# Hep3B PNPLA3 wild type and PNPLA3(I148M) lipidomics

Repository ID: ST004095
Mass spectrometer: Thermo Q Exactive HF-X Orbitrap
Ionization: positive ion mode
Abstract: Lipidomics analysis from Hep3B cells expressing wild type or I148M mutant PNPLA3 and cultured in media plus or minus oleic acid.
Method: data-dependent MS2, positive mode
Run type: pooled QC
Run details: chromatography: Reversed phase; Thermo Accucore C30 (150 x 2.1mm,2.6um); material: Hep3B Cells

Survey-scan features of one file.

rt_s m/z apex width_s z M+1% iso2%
897 630.6180 2.9e5 7 1 40 12
897 1116.7765 2.7e5 7 - - -
898 1134.7869 1.8e6 7 1 68 26
899 1156.7693 2.8e5 7 1 70 28
899 1117.7797 1.9e5 6 1 43 -
899 688.5871 5.3e5 6 1 48 13
899 693.5427 3.4e5 6 1 52 -
900 745.6569 2.4e5 36 - - -
900 709.5155 1.9e5 28 - - -
900 724.6045 1.8e5 39 - - -
901 716.6152 2.5e5 8 - - -
903 735.5320 2.0e5 6 - - -
903 697.5763 3.1e5 6 1 51 -
903 768.5537 1.7e5 2 - - -
904 772.5847 1.5e6 9 1 51 -
904 714.6027 1.1e6 6 1 53 -
904 719.5583 7.1e5 5 1 54 13
904 742.6351 5.3e5 6 1 51 13
904 631.5653 2.1e5 14 - - -
908 1337.8658 1.8e5 12 1 79 50
909 591.4954 1.7e6 5 1 40 8
909 804.5897 9.5e5 8 - - -
909 1160.0018 3.0e5 4 1 84 41
909 607.4697 2.7e5 6 1 40 -
909 628.5855 2.3e5 5 1 42 -
909 615.5705 1.0e6 8 1 24 -
909 1186.0176 9.9e5 5 1 82 32
909 600.5559 3.1e5 4 1 30 -
910 1155.0459 3.3e5 4 1 75 35
911 1181.0618 1.3e6 5 1 90 41
911 824.6146 8.5e5 13 - - -
911 654.6020 7.3e5 7 1 43 -
911 1281.8398 6.5e5 5 1 85 36
911 805.5932 5.4e5 8 1 46 -
911 569.5133 3.7e5 5 - - -
911 822.6360 2.8e5 15 1 54 -
911 1212.0325 1.3e6 6 1 83 36
911 633.4851 9.6e5 7 1 45 17
911 1125.7970 9.4e5 6 1 67 24
911 1150.7826 2.8e5 5 1 96 43
912 595.5291 1.9e6 5 1 41 10
912 1090.7603 9.1e5 5 1 63 23
912 626.5714 8.7e5 7 1 40 -
912 604.5999 8.2e5 6 1 54 17
912 617.0051 5.1e5 5 - - -
912 608.1527 4.9e5 5 - - -
912 844.6044 3.5e5 8 - - -
912 581.5926 2.8e5 4 - - -
912 314.8986 2.6e5 4 - - -
912 609.1452 2.2e5 3 - - -
912 311.6602 2.2e5 5 - - -
912 618.0216 2.1e5 5 - - -
912 848.6140 1.8e5 8 1 77 -
912 928.7077 1.8e5 3 - - -
912 761.6506 4.0e5 10 - - -
912 1130.7528 3.4e5 6 1 74 42
912 776.6156 3.4e5 19 - - -
912 819.5931 3.1e5 9 - - -
912 573.4872 2.9e5 4 - - -
912 867.6662 2.1e5 9 - - -
913 1238.0480 1.4e6 5 1 69 34
913 688.5863 8.3e5 5 1 48 -
913 302.7904 2.4e5 6 - - -
913 668.5805 2.1e5 7 1 55 -
913 671.5595 1.8e5 4 1 66 -
913 946.7172 1.8e5 5 - - -
913 734.5693 5.2e5 8 1 55 -
913 846.6363 4.9e5 8 - - -
913 676.5869 2.9e5 9 1 42 -
913 311.2576 2.9e5 9 - - -
913 790.5579 2.1e5 5 - - -
914 786.5997 1.9e6 9 1 44 -
914 802.6314 1.5e6 9 - - -
914 818.5896 5.4e5 8 - - -
914 367.3202 4.6e5 5 1 40 -
914 866.6619 4.1e5 8 - - -
914 214.5838 4.1e5 3 - - -
914 759.6359 3.7e5 7 1 40 -
914 787.6616 3.4e5 7 - - -
914 733.5555 3.0e5 8 - - -
914 845.6081 2.8e5 8 - - -
914 777.6185 2.7e5 6 - - -
914 890.6621 2.3e5 5 1 59 -
914 638.2750 1.9e5 6 - - -
914 705.4964 1.9e5 7 - - -
914 762.6563 1.7e5 10 - - -
914 265.2522 8.8e5 5 1 25 -
914 644.3242 4.1e5 5 - - -
914 802.6760 3.4e5 7 1 50 -
914 1854.6341 2.4e5 3 - - -
914 369.3509 1.9e5 6 - - -
914 608.9026 1.8e5 5 - - -
915 643.3089 9.9e5 5 - - -
915 633.8868 9.0e5 5 - - -
915 694.6337 6.9e5 7 1 54 -
915 341.1209 5.9e5 6 - - -
915 337.4715 5.8e5 6 - - -
915 694.5970 4.5e5 7 - - -
915 634.8774 4.1e5 6 - - -
915 607.8871 3.9e5 6 - - -
915 599.2271 3.8e5 6 - - -
915 847.6391 3.1e5 8 - - -
915 214.5890 2.7e5 4 - - -
915 812.6139 2.5e5 8 - - -
915 756.5889 2.2e5 6 - - -
915 600.2197 2.0e5 5 - - -
915 659.5001 1.7e6 7 1 46 13
915 761.5879 1.5e6 9 - - -
915 247.2416 3.8e5 6 - - -
915 619.5646 3.0e5 6 - - -
915 704.5573 2.5e5 4 1 36 -
915 850.6305 2.4e5 4 - - -
915 770.6501 2.2e5 7 1 61 -
915 954.7243 1.8e5 4 - - -
915 644.5296 2.9e6 8 - - -
915 773.6523 2.0e6 7 1 51 13
915 798.5993 1.7e6 5 1 46 21
915 652.5868 1.3e6 7 1 41 -
915 972.7333 8.5e5 5 1 65 21
915 813.6825 7.5e5 7 1 48 -
915 803.6345 7.5e5 9 1 35 -
915 339.3082 4.3e5 6 - - -
915 825.6836 3.8e5 6 - - -
915 736.5420 2.4e5 8 - - -
915 806.6053 1.8e5 7 - - -
916 680.6176 9.8e5 7 1 38 -
916 828.6460 5.5e5 10 1 61 -
916 1283.1088 5.0e5 3 1 69 -
916 627.5331 3.5e5 5 1 59 -
916 657.5853 2.7e5 6 - - -
916 1287.1383 2.6e5 5 1 91 -
916 695.6011 1.8e5 8 - - -
916 1264.0635 1.5e6 6 1 84 40
916 361.2732 4.9e5 5 1 27 -
916 730.5736 4.2e5 8 - - -
916 836.6152 2.5e5 8 - - -
916 287.2364 1.8e5 5 - - -
917 645.5447 2.0e6 5 1 48 10
917 341.3047 1.7e6 6 1 28 -
917 825.6188 4.5e5 13 1 40 -
918 1288.0633 2.6e5 4 1 84 47
918 731.5766 2.0e5 9 - - -
918 690.6026 2.0e6 5 1 49 13
918 826.6812 2.6e5 11 - - -
918 718.6425 1.7e5 12 1 35 -
919 667.5267 2.0e6 5 1 41 11
919 683.5006 4.1e5 5 1 48 18
919 704.6186 1.9e5 5 1 50 -
919 552.5710 3.7e5 5 1 43 -
923 688.5874 1.7e5 6 - - -
927 669.5429 2.5e5 9 - - -
929 780.5900 8.3e5 7 1 52 13
930 1134.7870 2.8e5 6 1 68 38
930 664.5876 2.5e5 10 - - -
931 642.5789 2.6e5 7 1 52 12
931 1265.8456 1.9e5 6 1 72 31
932 620.5974 4.7e5 6 1 44 11
932 602.5869 7.8e5 6 1 46 -
934 578.5870 7.5e5 5 1 42 9
936 576.5712 7.4e5 6 1 44 -
936 643.5268 4.1e5 7 1 42 11
936 594.5818 3.9e5 6 1 48 10
936 616.5636 2.7e5 5 1 39 -
936 638.5717 3.1e5 7 - - -
938 933.2697 3.4e5 6 - - -
938 934.2817 3.4e5 6 1 70 65
938 799.6683 1.3e6 15 1 53 18
940 874.6305 2.5e5 7 1 58 27
941 714.6867 8.3e5 10 1 52 14
941 822.6354 1.8e5 16 - - -
942 668.5930 1.3e6 5 1 48 11
942 686.6557 3.3e5 10 1 49 17
942 972.7332 1.7e5 6 1 57 -
942 690.6498 5.0e5 6 - - -
942 610.5918 3.6e5 5 1 47 19
942 664.5871 2.3e5 6 - - -
942 262.2526 2.1e5 4 1 19 -
942 1314.2005 1.9e5 4 1 82 32
943 691.6737 4.2e5 5 1 48 14
943 649.6600 3.0e5 10 - - -
943 832.6613 3.0e5 6 1 66 18
943 742.7177 2.6e5 10 - - -
943 849.6562 2.5e5 17 - - -
944 810.6810 1.5e6 5 1 56 17
944 792.6703 9.3e5 5 1 50 16
944 669.6284 7.4e5 10 1 48 -
944 576.5706 7.0e5 5 1 42 12
944 848.6524 4.6e5 17 - - -
944 594.5813 4.0e5 5 1 41 11
944 813.7551 2.2e5 13 - - -
945 748.6211 4.4e5 14 1 49 -
946 820.5027 4.1e5 10 - - -
946 806.9489 4.0e5 11 - - -
946 821.5194 2.1e5 10 - - -
946 807.9392 2.1e5 10 - - -
946 835.6652 1.9e6 11 1 53 16
948 774.6371 2.1e5 20 1 51 -
951 800.6157 2.6e6 7 1 54 -
951 774.6003 2.1e6 7 1 47 15
951 659.5963 3.5e5 7 1 42 18
